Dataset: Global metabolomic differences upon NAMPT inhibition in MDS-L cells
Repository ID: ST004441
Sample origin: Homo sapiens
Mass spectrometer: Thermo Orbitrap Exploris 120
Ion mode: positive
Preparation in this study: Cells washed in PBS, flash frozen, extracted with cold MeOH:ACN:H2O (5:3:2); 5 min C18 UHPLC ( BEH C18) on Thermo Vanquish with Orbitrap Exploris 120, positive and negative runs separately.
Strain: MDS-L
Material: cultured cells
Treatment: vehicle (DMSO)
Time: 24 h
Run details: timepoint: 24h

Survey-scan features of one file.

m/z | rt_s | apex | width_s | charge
90.507 | 36 | 6.4e5 | 2 | -
304.894 | 37 | 9.9e5 | 2 | -
440.869 | 37 | 5.6e5 | 2 | 1
372.882 | 37 | 5.1e5 | 2 | -
272.944 | 37 | 1.0e6 | 2 | 1
340.932 | 37 | 5.3e5 | 2 | 1
408.919 | 37 | 5.2e5 | 2 | 1
974.814 | 38 | 1.9e6 | 2 | -
873.334 | 38 | 1.0e6 | 2 | -
941.322 | 38 | 6.8e5 | 2 | -
601.384 | 38 | 6.4e5 | 2 | 2
702.864 | 38 | 1.8e7 | 2 | 1
634.876 | 38 | 1.8e7 | 2 | 1
566.889 | 38 | 1.8e7 | 2 | 1
770.851 | 38 | 1.4e7 | 2 | 1
838.839 | 38 | 1.1e7 | 2 | 1
906.826 | 38 | 6.5e6 | 2 | 1
668.870 | 38 | 6.3e6 | 2 | 1
736.858 | 38 | 5.9e6 | 2 | 1
804.845 | 38 | 4.3e6 | 2 | 1
425.215 | 38 | 3.7e6 | 4 | 1
872.832 | 38 | 3.2e6 | 2 | 1
600.883 | 38 | 3.2e6 | 2 | 1
710.851 | 38 | 2.4e6 | 1 | 1
940.820 | 38 | 2.2e6 | 1 | 1
744.845 | 38 | 2.2e6 | 1 | 1
812.832 | 38 | 2.1e6 | 1 | 1
778.838 | 38 | 2.0e6 | 1 | -
676.857 | 38 | 2.0e6 | 1 | 1
642.863 | 38 | 1.7e6 | 1 | 1
846.825 | 38 | 1.7e6 | 1 | 1
737.359 | 38 | 1.6e6 | 1 | 1
771.353 | 38 | 1.6e6 | 2 | 2
703.366 | 38 | 1.5e6 | 2 | 2
718.838 | 38 | 1.3e6 | 2 | 1
805.347 | 38 | 1.3e6 | 2 | 1
880.819 | 38 | 1.3e6 | 1 | 1
669.372 | 38 | 1.2e6 | 2 | 2
786.825 | 38 | 1.2e6 | 2 | -
839.340 | 38 | 1.1e6 | 1 | 2
914.813 | 38 | 1.1e6 | 1 | 1
635.378 | 38 | 1.0e6 | 2 | 1
854.812 | 38 | 9.4e5 | 1 | -
907.328 | 38 | 8.9e5 | 2 | 2
922.800 | 38 | 7.6e5 | 1 | -
948.807 | 38 | 7.6e5 | 2 | 1
608.869 | 38 | 7.4e5 | 1 | -
711.352 | 38 | 6.9e5 | 1 | 2
745.346 | 38 | 6.0e5 | 1 | 2
813.334 | 38 | 5.8e5 | 1 | 2
677.359 | 38 | 5.4e5 | 1 | 2
847.327 | 38 | 5.3e5 | 1 | 2
226.951 | 38 | 1.1e8 | 2 | 1
90.977 | 38 | 3.4e7 | 2 | 1
430.914 | 38 | 2.9e7 | 2 | 1
362.926 | 38 | 2.6e7 | 2 | 1
158.964 | 38 | 2.5e7 | 2 | 1
498.901 | 38 | 2.0e7 | 2 | 1
146.165 | 38 | 1.1e7 | 4 | 1
294.939 | 38 | 9.3e6 | 2 | 1
242.925 | 38 | 8.1e6 | 2 | 1
203.223 | 38 | 3.9e6 | 4 | 1
446.888 | 38 | 3.1e6 | 2 | 1
378.900 | 38 | 2.9e6 | 2 | 1
514.875 | 38 | 2.0e6 | 2 | 1
582.863 | 38 | 1.8e6 | 2 | -
650.850 | 38 | 1.7e6 | 2 | 1
310.913 | 38 | 1.3e6 | 2 | -
232.917 | 39 | 7.8e6 | 1 | -
300.905 | 39 | 7.7e6 | 1 | -
436.880 | 39 | 7.1e6 | 1 | -
322.887 | 39 | 6.7e6 | 1 | -
254.899 | 39 | 4.2e6 | 1 | -
368.892 | 39 | 3.9e6 | 1 | -
174.938 | 39 | 9.6e5 | 2 | -
248.891 | 39 | 7.1e5 | 1 | -
106.951 | 39 | 6.1e5 | 2 | -
186.912 | 39 | 6.1e5 | 1 | -
420.885 | 39 | 7.8e6 | 1 | -
352.898 | 39 | 7.1e6 | 1 | -
488.873 | 39 | 5.6e6 | 1 | -
354.895 | 39 | 2.3e6 | 1 | -
760.823 | 39 | 1.6e6 | 1 | -
216.923 | 39 | 3.8e7 | 1 | 1
342.869 | 39 | 4.6e6 | 1 | -
232.897 | 39 | 3.6e6 | 1 | -
344.866 | 39 | 2.7e6 | 1 | -
284.910 | 39 | 2.3e6 | 1 | -
312.858 | 39 | 1.8e6 | 1 | -
290.876 | 39 | 1.6e6 | 1 | -
244.871 | 39 | 1.5e6 | 2 | -
234.894 | 39 | 1.3e6 | 1 | -
416.822 | 39 | 1.1e6 | 1 | -
129.139 | 39 | 6.6e5 | 5 | -
215.223 | 39 | 5.4e5 | 2 | -
392.796 | 39 | 3.7e6 | 1 | -
402.824 | 39 | 3.1e6 | 1 | -
400.827 | 39 | 3.1e6 | 1 | -
274.881 | 39 | 2.9e6 | 1 | -
332.840 | 39 | 2.8e6 | 1 | -
334.837 | 39 | 2.7e6 | 1 | -
219.083 | 39 | 2.5e6 | 1 | -
276.878 | 39 | 2.0e6 | 1 | -
175.119 | 39 | 1.8e6 | 4 | -
228.037 | 39 | 1.5e6 | 2 | -
158.165 | 39 | 1.4e6 | 1 | -
148.935 | 39 | 1.3e6 | 1 | -
302.829 | 39 | 1.2e6 | 2 | -
197.101 | 39 | 1.1e6 | 1 | -
304.826 | 39 | 7.8e5 | 2 | -
406.793 | 39 | 7.2e5 | 1 | -
476.778 | 39 | 6.1e5 | 1 | -
150.932 | 39 | 5.1e5 | 1 | -
206.894 | 40 | 1.0e7 | 1 | -
206.055 | 40 | 9.1e6 | 2 | 1
208.891 | 40 | 6.7e6 | 1 | -
264.853 | 40 | 4.8e6 | 1 | -
266.850 | 40 | 4.5e6 | 1 | -
382.767 | 40 | 4.0e6 | 1 | -
324.808 | 40 | 3.8e6 | 1 | -
322.811 | 40 | 3.0e6 | 1 | -
440.726 | 40 | 2.6e6 | 1 | -
384.764 | 40 | 2.6e6 | 1 | -
380.770 | 40 | 2.4e6 | 1 | -
442.723 | 40 | 2.0e6 | 1 | -
326.805 | 40 | 1.8e6 | 1 | -
222.868 | 40 | 1.6e6 | 1 | -
268.847 | 40 | 1.6e6 | 1 | -
498.684 | 40 | 1.6e6 | 1 | -
500.681 | 40 | 1.4e6 | 1 | -
438.728 | 40 | 1.3e6 | 1 | -
224.865 | 40 | 1.1e6 | 1 | -
210.888 | 40 | 9.6e5 | 1 | -
444.720 | 40 | 9.3e5 | 1 | -
398.741 | 40 | 9.1e5 | 1 | -
340.782 | 40 | 7.7e5 | 1 | -
386.761 | 40 | 7.6e5 | 1 | -
456.700 | 40 | 7.5e5 | 1 | -
458.697 | 40 | 7.2e5 | 1 | -
502.678 | 40 | 6.8e5 | 1 | -
466.749 | 40 | 6.8e5 | 1 | -
496.687 | 40 | 6.4e5 | 1 | -
464.752 | 40 | 6.4e5 | 1 | -
282.824 | 40 | 6.2e5 | 1 | -
524.708 | 40 | 6.1e5 | 1 | -
338.785 | 40 | 5.3e5 | 1 | -
400.738 | 40 | 5.3e5 | 1 | -
514.659 | 40 | 5.0e5 | 1 | -
80.948 | 40 | 3.0e7 | 2 | -
82.945 | 40 | 1.1e7 | 2 | -
96.922 | 40 | 4.7e6 | 2 | -
98.919 | 40 | 1.3e6 | 2 | -
556.643 | 40 | 1.1e6 | 1 | -
558.640 | 40 | 1.0e6 | 1 | -
616.599 | 40 | 8.0e5 | 1 | -
264.014 | 40 | 7.3e5 | 1 | -
560.637 | 40 | 6.6e5 | 1 | -
112.896 | 40 | 6.2e5 | 2 | -
618.596 | 40 | 5.6e5 | 1 | -
516.656 | 40 | 5.2e5 | 1 | -
614.602 | 40 | 5.1e5 | 1 | -
256.821 | 40 | 1.1e7 | 2 | -
254.824 | 40 | 8.7e6 | 2 | -
222.889 | 40 | 7.6e6 | 6 | -
314.779 | 40 | 6.5e6 | 1 | -
372.738 | 40 | 5.9e6 | 1 | -
280.847 | 40 | 5.4e6 | 4 | -
258.818 | 40 | 5.4e6 | 2 | -
430.697 | 40 | 4.6e6 | 1 | -
432.694 | 40 | 4.5e6 | 1 | -
198.862 | 40 | 4.5e6 | 2 | -
196.865 | 40 | 4.3e6 | 2 | -
374.735 | 40 | 4.2e6 | 1 | -
316.777 | 40 | 4.1e6 | 1 | -
138.907 | 40 | 3.9e6 | 2 | -
312.782 | 40 | 3.8e6 | 1 | -
282.844 | 40 | 3.6e6 | 4 | -
490.653 | 40 | 3.2e6 | 1 | -
338.806 | 40 | 3.2e6 | 3 | -
340.803 | 40 | 3.1e6 | 3 | -
370.741 | 40 | 3.0e6 | 1 | -
488.656 | 40 | 3.0e6 | 1 | -
398.762 | 40 | 2.8e6 | 2 | -
456.720 | 40 | 2.8e6 | 2 | -
180.904 | 40 | 2.8e6 | 5 | -
224.886 | 40 | 2.6e6 | 5 | -
434.691 | 40 | 2.5e6 | 1 | -
140.904 | 40 | 2.5e6 | 2 | -
396.765 | 40 | 2.2e6 | 2 | -
492.650 | 40 | 2.1e6 | 1 | -
548.611 | 40 | 2.1e6 | 1 | -
428.700 | 40 | 2.0e6 | 1 | -
376.732 | 40 | 1.9e6 | 1 | -
458.717 | 40 | 1.7e6 | 2 | -
388.712 | 40 | 1.7e6 | 1 | -
514.679 | 40 | 1.7e6 | 2 | -
546.614 | 40 | 1.7e6 | 1 | -
454.723 | 40 | 1.7e6 | 2 | -
272.795 | 40 | 1.6e6 | 2 | -
550.608 | 40 | 1.6e6 | 1 | -
